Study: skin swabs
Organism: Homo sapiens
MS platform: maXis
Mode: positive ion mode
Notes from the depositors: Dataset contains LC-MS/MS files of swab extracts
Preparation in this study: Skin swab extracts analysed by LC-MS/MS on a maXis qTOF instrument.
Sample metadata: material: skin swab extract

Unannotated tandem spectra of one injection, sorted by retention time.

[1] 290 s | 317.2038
m/z (Th) | I(rel)
123.117 | 147
153.096 | 127
163.110 | 102
197.132 | 124
200.115 | 88
211.148 | 166
215.142 | 453
216.144 | 109
243.212 | 330
253.194 | 471
260.236 | 205
261.149 | 210
271.171 | 99
271.209 | 999
272.212 | 306
273.216 | 403
280.266 | 879
281.267 | 309
298.270 | 121
299.202 | 245
300.197 | 122
315.203 | 135

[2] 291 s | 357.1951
m/z (Th) | I(rel)
155.177 | 429
199.146 | 327
204.926 | 349
226.219 | 376
240.229 | 999
260.059 | 314
261.148 | 97
277.203 | 380
287.191 | 159
287.279 | 323
296.207 | 354
298.027 | 336
299.066 | 296
299.148 | 292
321.212 | 287
324.726 | 446
340.201 | 283
341.152 | 230
355.182 | 314

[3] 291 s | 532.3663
m/z (Th) | I(rel)
102.063 | 164
133.082 | 274
163.099 | 164
169.083 | 130
194.052 | 134
199.091 | 208
228.118 | 130
243.120 | 246
244.123 | 141
255.134 | 170
288.136 | 144
314.268 | 148
359.208 | 128
363.195 | 173
364.149 | 119
364.193 | 999
393.690 | 119
400.305 | 123
401.306 | 225
444.325 | 631
509.096 | 126
530.355 | 124

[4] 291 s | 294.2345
m/z (Th) | I(rel)
101.057 | 64
130.087 | 225
166.943 | 106
248.852 | 175
252.978 | 90
253.065 | 61
268.268 | 133
277.184 | 113
278.254 | 114
294.238 | 999

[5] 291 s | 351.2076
m/z (Th) | I(rel)
139.112 | 379
161.133 | 283
167.105 | 999
168.110 | 210
174.134 | 208
175.024 | 219
195.111 | 205
214.074 | 247
226.163 | 219
245.155 | 188
271.195 | 188
279.128 | 202
285.178 | 222
287.203 | 979
294.243 | 250
305.218 | 365
306.207 | 300
315.191 | 283
317.221 | 421
333.206 | 951
335.236 | 233
349.180 | 289

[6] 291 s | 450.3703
m/z (Th) | I(rel)
89.055 | 135
133.086 | 119
146.118 | 149
161.022 | 152
186.112 | 123
187.072 | 149
208.091 | 149
223.045 | 96
256.262 | 120
300.290 | 406
301.302 | 101
323.174 | 101
323.232 | 110
331.211 | 99
355.144 | 110
360.308 | 101
388.341 | 162
391.172 | 134
413.231 | 116
432.380 | 135
448.322 | 104
450.375 | 999

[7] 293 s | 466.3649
m/z (Th) | I(rel)
101.058 | 332
105.057 | 336
131.068 | 286
148.113 | 206
191.128 | 290
203.150 | 408
239.088 | 206
242.246 | 217
266.152 | 431
283.167 | 221
289.219 | 263
394.954 | 217
408.174 | 370
418.357 | 229
427.151 | 248
427.224 | 263
445.163 | 210
447.771 | 259
448.409 | 278
459.718 | 286
464.304 | 458
464.356 | 999

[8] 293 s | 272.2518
m/z (Th) | I(rel)
104.069 | 999
105.068 | 186
144.950 | 46
145.095 | 176
210.127 | 139
234.060 | 232
256.223 | 204

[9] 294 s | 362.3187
m/z (Th) | I(rel)
110.103 | 61
133.086 | 92
172.033 | 82
193.921 | 56
212.236 | 889
213.235 | 350
226.218 | 999
227.220 | 127
238.960 | 71
254.217 | 52
291.157 | 109
307.087 | 92
332.210 | 79
333.174 | 40
341.994 | 62
344.171 | 73
359.203 | 122
360.173 | 71
360.221 | 119

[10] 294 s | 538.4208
m/z (Th) | I(rel)
89.060 | 258
139.117 | 189
147.063 | 166
193.060 | 171
197.151 | 198
206.058 | 235
213.237 | 164
237.080 | 182
241.179 | 152
256.231 | 173
273.174 | 180
300.293 | 295
347.228 | 166
348.265 | 187
367.222 | 168
382.219 | 155
388.338 | 999
389.345 | 242
435.183 | 249
442.784 | 201
474.331 | 212
485.067 | 198

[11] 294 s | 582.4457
m/z (Th) | I(rel)
89.059 | 251
89.065 | 272
133.087 | 325
187.082 | 299
193.053 | 739
212.265 | 266
239.101 | 307
241.183 | 334
243.163 | 272
300.289 | 984
307.182 | 284
344.313 | 316
345.320 | 408
385.100 | 532
388.341 | 999
432.377 | 694
433.367 | 257
442.304 | 290
476.401 | 355
489.245 | 275
516.756 | 316
579.307 | 251

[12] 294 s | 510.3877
m/z (Th) | I(rel)
129.100 | 325
133.092 | 378
134.091 | 262
173.128 | 289
199.087 | 212
207.171 | 302
228.120 | 405
228.146 | 315
242.246 | 730
244.249 | 219
252.144 | 246
256.262 | 226
279.021 | 232
376.151 | 355
381.243 | 252
440.211 | 249
445.173 | 229
463.369 | 216
491.259 | 259
493.202 | 342
500.719 | 398
508.380 | 999

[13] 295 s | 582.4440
m/z (Th) | I(rel)
89.060 | 731
90.060 | 242
133.086 | 658
167.092 | 255
169.080 | 228
213.105 | 239
233.082 | 239
234.175 | 285
238.084 | 258
240.258 | 317
241.177 | 271
249.110 | 301
281.104 | 266
307.233 | 252
327.001 | 247
343.198 | 242
385.095 | 293
388.344 | 999
389.340 | 263
421.698 | 333
432.386 | 239
573.893 | 234

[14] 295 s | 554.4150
m/z (Th) | I(rel)
99.079 | 816
134.088 | 999
161.118 | 911
193.035 | 634
201.112 | 610
205.140 | 824
228.124 | 531
271.262 | 587
340.984 | 824
368.775 | 722
371.874 | 769
374.320 | 658
375.218 | 531
375.323 | 618
392.712 | 793
457.976 | 563
475.314 | 658
506.398 | 730
513.383 | 594
516.201 | 531
535.190 | 579
552.348 | 579

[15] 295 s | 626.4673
m/z (Th) | I(rel)
162.029 | 182
177.117 | 231
184.044 | 147
193.148 | 155
199.136 | 155
238.255 | 152
241.179 | 237
273.104 | 140
281.086 | 127
292.175 | 199
316.128 | 139
385.089 | 301
388.343 | 249
389.344 | 535
390.353 | 144
415.124 | 160
432.374 | 145
433.369 | 316
476.399 | 999
590.285 | 202
623.025 | 147
624.465 | 277

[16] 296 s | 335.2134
m/z (Th) | I(rel)
85.099 | 295
97.098 | 237
151.076 | 301
163.112 | 316
174.131 | 276
228.146 | 252
228.917 | 258
239.100 | 158
256.182 | 200
261.089 | 213
269.186 | 307
271.205 | 999
272.211 | 213
273.220 | 489
275.197 | 443
277.108 | 167
299.201 | 301
301.215 | 380
308.898 | 176
317.211 | 550
318.212 | 246
319.227 | 392

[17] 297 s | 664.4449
m/z (Th) | I(rel)
87.035 | 272
146.094 | 341
177.108 | 407
193.049 | 614
195.120 | 316
221.137 | 285
256.063 | 310
266.065 | 301
287.143 | 507
288.136 | 254
311.672 | 250
315.152 | 279
350.231 | 266
361.119 | 254
383.194 | 435
487.335 | 257
488.349 | 326
496.278 | 886
520.115 | 269
600.290 | 254
662.445 | 276
664.453 | 999

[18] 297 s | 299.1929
m/z (Th) | I(rel)
137.133 | 292
145.101 | 999
146.103 | 458
168.103 | 310
171.115 | 571
185.113 | 265
193.130 | 458
197.132 | 227
205.121 | 269
215.175 | 235
217.113 | 643
236.156 | 367
237.161 | 238
238.166 | 435
255.209 | 477
264.181 | 235
272.221 | 303
281.156 | 227
283.168 | 606
284.184 | 246
297.116 | 329
297.186 | 515

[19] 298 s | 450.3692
m/z (Th) | I(rel)
100.076 | 194
133.085 | 184
144.111 | 207
171.123 | 362
185.076 | 163
212.237 | 999
213.237 | 349
228.117 | 121
242.242 | 203
254.245 | 125
265.088 | 194
286.275 | 140
329.181 | 125
330.248 | 144
349.148 | 136
354.230 | 173
368.155 | 104
393.182 | 230
425.093 | 119
433.269 | 148
443.282 | 134
448.356 | 121

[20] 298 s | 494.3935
m/z (Th) | I(rel)
95.049 | 316
101.059 | 459
133.088 | 416
138.906 | 213
157.122 | 206
170.083 | 299
175.140 | 277
212.238 | 999
253.194 | 391
296.056 | 323
356.262 | 281
385.105 | 252
401.097 | 210
419.289 | 370
428.104 | 210
437.137 | 196
440.043 | 213
456.252 | 363
461.228 | 288
470.296 | 299
490.390 | 352
492.818 | 270

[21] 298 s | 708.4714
m/z (Th) | I(rel)
117.087 | 217
133.087 | 317
134.089 | 212
199.121 | 322
226.118 | 202
237.101 | 188
243.124 | 310
271.098 | 195
332.164 | 266
371.160 | 197
373.190 | 246
374.178 | 210
488.350 | 302
496.258 | 195
503.309 | 192
540.306 | 322
591.383 | 210
694.294 | 210
705.434 | 310
706.498 | 266
706.582 | 219
708.473 | 999

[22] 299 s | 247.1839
m/z (Th) | I(rel)
81.068 | 72
87.081 | 56
92.898 | 46
95.087 | 45
153.124 | 52
155.143 | 842
156.143 | 86
175.018 | 42
228.065 | 42
228.113 | 48
229.016 | 67
229.179 | 999
230.186 | 256
240.824 | 41
247.183 | 80

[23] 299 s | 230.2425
m/z (Th) | I(rel)
85.111 | 697
145.102 | 422
183.911 | 514
189.928 | 492
211.990 | 394
212.235 | 999

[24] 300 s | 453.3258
m/z (Th) | I(rel)
107.085 | 217
109.099 | 189
121.102 | 318
159.116 | 395
187.146 | 618
188.152 | 181
189.162 | 239
191.176 | 208
192.180 | 213
201.162 | 379
213.162 | 221
215.178 | 396
219.173 | 580
235.168 | 457
236.171 | 214
241.194 | 205
261.183 | 280
267.207 | 255
407.329 | 999
408.327 | 186
409.341 | 240
435.327 | 304

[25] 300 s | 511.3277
m/z (Th) | I(rel)
119.075 | 695
131.071 | 457
131.112 | 646
133.084 | 847
177.094 | 493
177.167 | 579
187.151 | 530
215.156 | 420
219.159 | 500
228.122 | 895
229.118 | 555
410.063 | 487
428.751 | 573
437.237 | 414
451.300 | 432
455.358 | 451
467.148 | 634
492.354 | 707
496.554 | 432
508.839 | 999
509.299 | 439
509.417 | 463

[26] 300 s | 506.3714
m/z (Th) | I(rel)
117.051 | 168
125.093 | 163
133.083 | 297
187.147 | 460
191.179 | 244
201.161 | 443
203.176 | 189
205.174 | 242
207.119 | 204
235.175 | 210
247.172 | 189
275.200 | 170
333.736 | 168
407.332 | 460
408.326 | 318
453.335 | 999
454.343 | 441
455.348 | 174
471.347 | 352
476.404 | 201
489.388 | 331
498.350 | 231

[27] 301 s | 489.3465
m/z (Th) | I(rel)
109.097 | 206
111.079 | 225
117.051 | 225
135.079 | 234
136.118 | 219
187.151 | 361
189.160 | 252
190.166 | 282
201.160 | 617
232.171 | 276
247.162 | 225
254.212 | 452
263.184 | 249
301.219 | 237
407.333 | 568
453.334 | 601
454.355 | 213
469.247 | 370
471.347 | 237
473.143 | 999
486.829 | 228
487.333 | 522

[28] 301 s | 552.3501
m/z (Th) | I(rel)
87.047 | 64
103.081 | 59
133.084 | 46
149.023 | 434
150.029 | 123
175.100 | 57
193.049 | 995
194.056 | 157
327.682 | 54
341.062 | 151
359.078 | 79
359.165 | 57
385.091 | 282
386.100 | 209
403.775 | 47
462.151 | 64
511.337 | 999
512.344 | 396
513.345 | 60
533.109 | 280
534.114 | 62
541.867 | 53

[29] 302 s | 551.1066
m/z (Th) | I(rel)
149.023 | 425
193.048 | 999
194.053 | 107
359.074 | 53
385.090 | 501
386.094 | 107
511.347 | 55
533.113 | 130

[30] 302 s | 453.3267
m/z (Th) | I(rel)
87.045 | 429
127.110 | 379
133.081 | 511
147.114 | 548
177.083 | 383
187.144 | 999
201.161 | 962
214.166 | 406
216.920 | 461
217.192 | 392
219.171 | 607
233.189 | 757
235.168 | 365
235.210 | 370
280.255 | 392
290.000 | 361
346.686 | 525
377.317 | 397
407.177 | 388
407.313 | 438
431.167 | 461
451.266 | 374

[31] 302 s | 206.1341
m/z (Th) | I(rel)
76.075 | 185
102.052 | 56
170.126 | 74
188.103 | 65
188.131 | 85
206.138 | 999

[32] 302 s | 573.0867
m/z (Th) | I(rel)
123.114 | 461
135.094 | 438
147.098 | 485
177.117 | 491
193.052 | 713
215.030 | 882
227.162 | 555
228.122 | 385
243.241 | 438
244.030 | 485
295.104 | 496
301.126 | 596
340.037 | 385
359.208 | 421
385.084 | 613
387.092 | 999
397.221 | 391
473.139 | 450
511.334 | 491
520.080 | 403
526.595 | 438
571.332 | 800

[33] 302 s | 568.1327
m/z (Th) | I(rel)
143.073 | 83
149.022 | 596
151.027 | 72
177.127 | 76
193.048 | 999
194.057 | 78
242.183 | 88
268.873 | 90
303.139 | 76
341.065 | 97
347.159 | 82
355.085 | 87
357.162 | 80
359.067 | 143
385.094 | 407
451.133 | 81
533.100 | 110
534.115 | 89
551.128 | 118
552.118 | 88
555.690 | 104
565.328 | 112

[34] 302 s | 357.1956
m/z (Th) | I(rel)
167.086 | 48
177.005 | 41
206.981 | 48
209.026 | 40
209.138 | 68
237.150 | 40
264.021 | 56
271.202 | 53
274.224 | 50
279.240 | 50
286.034 | 34
296.209 | 31
313.210 | 53
315.183 | 36
320.219 | 25
321.211 | 47
323.201 | 64
337.177 | 45
341.170 | 23
355.243 | 10
357.200 | 999

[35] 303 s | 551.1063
m/z (Th) | I(rel)
89.058 | 47
149.024 | 251
150.027 | 50
193.048 | 999
194.053 | 125
341.067 | 86
345.200 | 44
353.227 | 44
359.073 | 42
385.089 | 655
386.100 | 110
387.097 | 51
533.109 | 191
534.122 | 75

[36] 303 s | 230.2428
m/z (Th) | I(rel)
155.141 | 113
212.235 | 31
213.135 | 25
230.246 | 999

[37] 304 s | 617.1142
m/z (Th) | I(rel)
133.086 | 265
147.101 | 339
173.115 | 261
175.132 | 547
193.049 | 459
194.057 | 558
195.060 | 282
203.058 | 321
215.032 | 999
269.175 | 590
282.089 | 343
295.061 | 261
357.208 | 427
369.171 | 406
371.189 | 463
373.200 | 339
429.110 | 494
430.142 | 279
599.710 | 406
614.352 | 268
614.389 | 413
615.406 | 261

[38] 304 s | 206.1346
m/z (Th) | I(rel)
147.116 | 180
155.142 | 171
161.081 | 305
170.118 | 470
188.128 | 999

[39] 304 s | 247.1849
m/z (Th) | I(rel)
95.085 | 77
155.143 | 988
156.146 | 122
173.153 | 61
229.179 | 999
230.182 | 163
247.188 | 63

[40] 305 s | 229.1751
m/z (Th) | I(rel)
85.100 | 275
137.130 | 245
155.141 | 999
156.140 | 394
163.939 | 430

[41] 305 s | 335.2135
m/z (Th) | I(rel)
95.083 | 385
123.116 | 659
163.110 | 314
182.944 | 354
193.116 | 457
193.163 | 305
201.163 | 564
209.098 | 331
229.155 | 367
232.205 | 394
253.202 | 322
271.205 | 999
272.218 | 367
283.105 | 493
289.168 | 354
289.212 | 721
301.232 | 484
302.189 | 372
317.208 | 636
318.182 | 408
319.227 | 358
333.177 | 636

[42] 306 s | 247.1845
m/z (Th) | I(rel)
86.104 | 63
95.081 | 74
137.137 | 50
155.141 | 721
156.147 | 120
173.149 | 48
229.179 | 999
230.178 | 83

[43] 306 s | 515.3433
m/z (Th) | I(rel)
117.091 | 56
140.068 | 45
147.105 | 67
176.112 | 44
249.084 | 47
253.907 | 44
259.126 | 44
267.157 | 57
269.171 | 999
270.175 | 185
278.164 | 52
283.181 | 93
285.189 | 46
296.256 | 49
324.093 | 51
329.178 | 41
331.249 | 60
385.163 | 69
465.194 | 46
474.156 | 44
509.347 | 63
513.351 | 54

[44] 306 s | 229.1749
m/z (Th) | I(rel)
109.101 | 385
131.085 | 534
173.149 | 999

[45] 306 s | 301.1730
m/z (Th) | I(rel)
147.115 | 368
155.082 | 303
173.119 | 418
187.036 | 159
190.085 | 358
199.111 | 432
201.111 | 343
213.167 | 174
253.155 | 209
255.176 | 999
255.259 | 288
255.772 | 129
261.151 | 343
299.197 | 373

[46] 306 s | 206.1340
m/z (Th) | I(rel)
76.073 | 264
126.149 | 44
159.123 | 416
170.125 | 188
183.956 | 208
188.126 | 999
203.241 | 96

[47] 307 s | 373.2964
m/z (Th) | I(rel)
251.161 | 43
254.246 | 999
255.251 | 224
291.093 | 45
302.150 | 41
352.701 | 62

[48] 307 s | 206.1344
m/z (Th) | I(rel)
102.055 | 317
188.126 | 999
189.128 | 549

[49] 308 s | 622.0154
m/z (Th) | I(rel)
98.983 | 469
175.085 | 597
199.088 | 597
207.129 | 573
221.128 | 493
227.931 | 694
262.123 | 713
289.943 | 451
303.148 | 469
311.959 | 646
332.930 | 439
381.264 | 536
393.968 | 426
475.983 | 615
531.989 | 439
539.998 | 554
581.167 | 524
598.131 | 426
601.326 | 530
618.341 | 548
619.400 | 725
620.407 | 999

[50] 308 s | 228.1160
m/z (Th) | I(rel)
84.080 | 155
111.115 | 171
209.155 | 125
228.118 | 999

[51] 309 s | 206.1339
m/z (Th) | I(rel)
76.081 | 99
113.057 | 33
147.078 | 63
148.081 | 77
170.117 | 204
181.999 | 107
188.124 | 135
206.136 | 999

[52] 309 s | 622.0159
m/z (Th) | I(rel)
163.042 | 554
189.094 | 732
205.096 | 520
239.146 | 527
249.183 | 664
265.069 | 644
268.983 | 767
281.077 | 575
295.952 | 493
314.986 | 554
355.152 | 575
366.960 | 493
379.168 | 527
385.106 | 999
398.244 | 527
412.266 | 780
414.173 | 596
415.316 | 602
532.390 | 554
558.008 | 527
619.318 | 548
619.391 | 835

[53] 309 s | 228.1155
m/z (Th) | I(rel)
82.954 | 504
145.928 | 591
145.957 | 999
187.138 | 573
209.157 | 443
213.099 | 313
222.058 | 573

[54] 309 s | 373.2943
m/z (Th) | I(rel)
186.015 | 602
217.164 | 545
219.125 | 403
228.119 | 210
253.214 | 999
254.252 | 579
254.286 | 471
258.962 | 102
259.073 | 290
261.309 | 165
269.270 | 324
271.136 | 97
327.102 | 403
331.134 | 312
333.180 | 431
335.214 | 329
353.324 | 363
371.257 | 255
371.283 | 278

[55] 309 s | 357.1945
m/z (Th) | I(rel)
173.068 | 248
189.166 | 239
197.094 | 38
211.167 | 157
225.098 | 245
247.257 | 236
271.068 | 165
295.189 | 168
303.171 | 219
316.242 | 160
337.219 | 157
340.195 | 216
355.190 | 195
355.232 | 281
357.199 | 999

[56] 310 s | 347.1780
m/z (Th) | I(rel)
177.089 | 336
179.109 | 112
189.166 | 190
199.179 | 208
219.096 | 358
224.141 | 274
226.215 | 264
227.170 | 118
231.098 | 999
257.184 | 184
271.205 | 205
279.232 | 168
283.171 | 261
287.148 | 177
317.205 | 230
322.880 | 199
329.183 | 174
331.195 | 208
345.196 | 208
345.273 | 181

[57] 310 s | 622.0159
m/z (Th) | I(rel)
228.907 | 707
229.922 | 930
266.927 | 999
266.963 | 584
269.121 | 761
281.106 | 692
296.111 | 645
303.184 | 568
318.248 | 868
351.965 | 584
385.229 | 668
390.955 | 576
413.988 | 622
425.154 | 692
429.130 | 630
438.244 | 668
478.979 | 553
554.642 | 692
569.247 | 645
617.282 | 668
619.411 | 853
620.395 | 707

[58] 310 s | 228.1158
m/z (Th) | I(rel)
118.982 | 153
143.103 | 33
204.954 | 171
228.119 | 999

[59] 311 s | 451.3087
m/z (Th) | I(rel)
133.090 | 246
161.111 | 56
177.110 | 115
189.896 | 139
216.063 | 82
222.080 | 70
239.150 | 70
241.178 | 151
259.238 | 69
268.263 | 999
269.198 | 84
269.268 | 77
327.230 | 114
343.125 | 91
355.151 | 97
359.183 | 93
390.309 | 67
391.038 | 123
393.214 | 96
395.980 | 63
399.254 | 108
434.049 | 92

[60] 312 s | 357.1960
m/z (Th) | I(rel)
169.121 | 519
175.176 | 91
177.168 | 625
197.132 | 602
260.998 | 846
268.242 | 480
313.102 | 541
321.218 | 633
323.226 | 389
337.235 | 389
339.195 | 564
340.197 | 381
340.235 | 549
341.202 | 999
355.176 | 488

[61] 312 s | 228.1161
m/z (Th) | I(rel)
153.093 | 649
187.915 | 999
193.120 | 505
204.019 | 144
209.145 | 690
209.190 | 505

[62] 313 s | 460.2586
m/z (Th) | I(rel)
119.085 | 721
120.088 | 98
135.080 | 133
136.088 | 50
147.067 | 48
281.138 | 257
415.212 | 999
416.212 | 163

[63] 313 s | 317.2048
m/z (Th) | I(rel)
123.119 | 704
134.052 | 355
149.113 | 474
153.093 | 445
160.120 | 439
191.103 | 674
193.121 | 345
201.162 | 409
210.131 | 365
211.146 | 674
241.191 | 389
253.199 | 350
254.158 | 479
255.202 | 399
256.156 | 559
269.186 | 385
271.205 | 999
283.177 | 539
291.219 | 469
299.285 | 479
301.215 | 419
302.216 | 395
